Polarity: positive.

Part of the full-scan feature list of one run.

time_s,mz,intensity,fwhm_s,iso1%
977,341.273,2.1e1,7,-
977,529.437,1.8e1,5,-
977,542.564,1.7e1,10,-
977,707.515,1.7e1,4,-
978,646.633,3.8e1,7,-
978,522.511,3.7e1,7,-
978,546.508,2.4e1,4,-
978,496.489,2.3e1,3,-
978,506.471,2.1e1,16,-
978,496.334,2.1e1,5,-
978,243.891,2.0e1,6,-
978,542.443,1.7e1,5,-
978,648.649,4.0e1,3,-
978,496.327,3.5e1,3,-
978,690.696,2.5e1,4,-
978,539.547,2.3e1,8,-
979,184.991,4.8e1,15,-
979,526.542,4.6e1,15,-
979,638.651,2.7e1,7,-
979,969.686,2.6e1,4,58
979,385.294,2.2e1,3,-
979,112.089,2.1e1,14,-
979,520.480,2.0e1,5,-
979,136.026,1.9e1,20,-
979,718.730,1.5e1,5,-
979,563.540,2.9e1,18,-
979,273.176,1.8e1,4,-
980,606.292,5.9e1,3,-
980,590.568,5.1e1,53,-
980,608.616,4.5e1,5,-
980,618.612,4.5e1,4,-
980,616.445,1.6e1,4,-
980,577.405,1.6e1,4,-
980,566.570,6.5e1,9,-
980,568.589,4.6e1,14,-
980,540.558,4.1e1,14,44
980,582.608,4.0e1,3,-
980,182.193,2.7e1,3,-
980,561.520,2.2e1,9,-
980,674.668,1.8e1,4,-
980,614.477,1.6e1,5,-
980,105.956,1.5e1,14,-
981,606.598,5.6e1,8,-
981,576.551,5.3e1,10,-
981,634.639,5.0e1,7,42
981,925.652,5.0e1,5,-
981,552.552,4.7e1,10,-
981,568.577,4.6e1,4,-
981,536.523,3.7e1,7,-
981,510.508,2.5e1,10,-
981,665.662,1.6e1,5,-
981,100.014,1.5e1,7,-
981,574.542,3.6e1,16,-
981,644.620,3.2e1,5,56
981,141.000,2.9e1,20,-
981,600.558,2.8e1,10,-
981,102.130,2.1e1,12,-
981,407.333,2.1e1,4,-
981,706.719,2.0e1,5,-
981,927.607,1.9e1,3,-
981,920.689,1.9e1,5,-
981,384.353,1.7e1,3,-
982,146.986,4.7e1,36,-
982,616.574,4.1e1,4,-
982,579.557,3.2e1,4,-
982,537.531,2.7e1,12,-
982,661.661,2.2e1,5,-
982,217.112,1.8e1,6,-
982,241.887,1.8e1,4,-
982,558.506,1.7e1,10,-
982,610.635,3.9e1,6,-
982,636.639,3.5e1,3,51
982,588.559,3.4e1,7,-
982,583.596,2.9e1,5,-
982,577.550,2.2e1,4,-
982,443.349,2.0e1,3,-
982,555.583,1.8e1,8,-
983,578.567,5.3e1,8,-
983,881.631,5.0e1,4,45
983,399.323,2.3e1,8,-
983,485.386,2.2e1,6,-
983,712.666,2.2e1,6,-
983,657.611,1.8e1,5,-
983,504.439,1.6e1,4,-
983,300.916,1.6e1,3,-
983,630.600,4.0e1,5,-
983,401.297,2.9e1,12,-
983,186.985,2.5e1,9,-
983,413.274,2.1e1,5,-
983,243.894,2.1e1,4,-
984,606.604,5.6e1,20,54
984,618.592,5.3e1,4,-
984,621.628,2.7e1,5,-
984,678.708,2.7e1,11,-
984,603.569,2.4e1,4,-
984,586.543,2.4e1,4,-
984,429.338,1.9e1,6,-
984,580.587,6.7e1,35,-
984,592.587,5.9e1,39,-
984,596.620,4.7e1,23,-
984,522.502,3.5e1,10,-
984,664.668,3.2e1,8,-
984,638.655,3.1e1,5,-
984,399.313,2.7e1,5,-
984,526.433,2.5e1,7,-
984,672.644,2.2e1,4,-
984,494.819,2.1e1,11,-
984,572.538,2.0e1,5,-
984,480.450,1.5e1,3,-
985,832.652,4.4e1,3,-
985,838.602,4.2e1,3,-
985,143.967,3.5e1,7,-
985,525.526,1.5e1,3,-
985,103.960,3.1e1,12,-
985,534.502,2.9e1,4,-
985,145.958,2.6e1,15,-
985,927.255,1.6e1,12,-
986,794.566,4.1e1,4,-
986,632.621,3.7e1,7,-
986,496.480,3.2e1,4,-
986,546.503,2.8e1,7,-
986,484.384,1.5e1,8,-
986,788.612,5.3e1,4,-
986,593.591,3.1e1,14,-
986,508.491,2.8e1,8,-
986,553.567,2.0e1,7,-
986,355.280,1.7e1,4,-
987,622.627,4.5e1,13,-
987,579.573,3.6e1,10,-
987,336.329,3.0e1,5,-
987,551.537,2.3e1,4,-
987,357.269,3.7e1,4,-
987,595.606,3.3e1,16,-
987,526.538,2.6e1,5,-
987,662.672,2.6e1,5,-
987,507.475,1.9e1,7,-
987,158.966,1.5e1,4,-
987,394.355,1.4e1,7,-
988,182.976,3.8e1,5,-
988,652.675,2.2e1,5,-
988,487.379,2.2e1,4,-
988,223.993,2.1e1,5,-
988,603.581,2.1e1,5,-
988,532.486,2.0e1,9,-
988,273.175,1.8e1,6,-
988,518.473,1.7e1,7,-
988,335.286,1.4e1,6,-
988,538.536,4.7e1,15,-
988,562.533,4.6e1,2,-
988,413.281,2.6e1,11,-
988,611.652,1.5e1,3,-
989,620.625,4.8e1,9,-
989,745.604,3.2e1,4,-
989,397.332,2.8e1,5,-
989,534.512,2.3e1,3,-
989,705.521,6.3e1,5,-
989,815.544,3.8e1,7,-
989,520.489,2.3e1,12,-
989,577.544,2.2e1,4,-
989,649.664,2.1e1,4,-
989,707.502,1.6e1,6,-
990,624.653,3.0e1,8,-
990,672.655,2.1e1,6,-
990,243.890,1.6e1,9,-
990,514.535,1.4e1,6,-
990,526.528,2.7e1,3,-
990,484.487,2.2e1,4,-
990,676.694,2.1e1,5,-
991,646.622,3.3e1,5,-
991,546.497,2.6e1,5,-
991,656.545,6.4e1,6,-
991,608.619,4.9e1,8,-
991,594.597,4.8e1,6,-
991,610.632,3.5e1,9,-
991,487.367,2.2e1,4,-
991,541.453,1.7e1,2,-
991,617.158,1.6e1,5,-
991,629.572,1.5e1,3,-
991,559.505,1.5e1,6,-
992,638.222,6.5e1,11,-
992,566.578,4.8e1,7,-
992,615.159,4.2e1,8,-
992,614.184,4.0e1,5,-
992,663.478,3.0e1,7,-
992,621.618,2.4e1,7,-
992,664.686,2.3e1,7,-
992,647.643,2.2e1,6,-
992,526.433,2.2e1,10,-
992,533.375,1.5e1,5,-
992,550.533,4.2e1,6,-
992,614.195,3.9e1,10,-
992,576.557,3.8e1,3,-
992,640.225,3.4e1,11,-
992,627.206,3.2e1,5,-
992,560.523,3.1e1,4,-
992,491.376,2.3e1,3,-
992,631.115,1.8e1,7,104
993,594.607,5.4e1,13,-
993,406.338,4.3e1,18,-
993,510.502,2.9e1,11,-
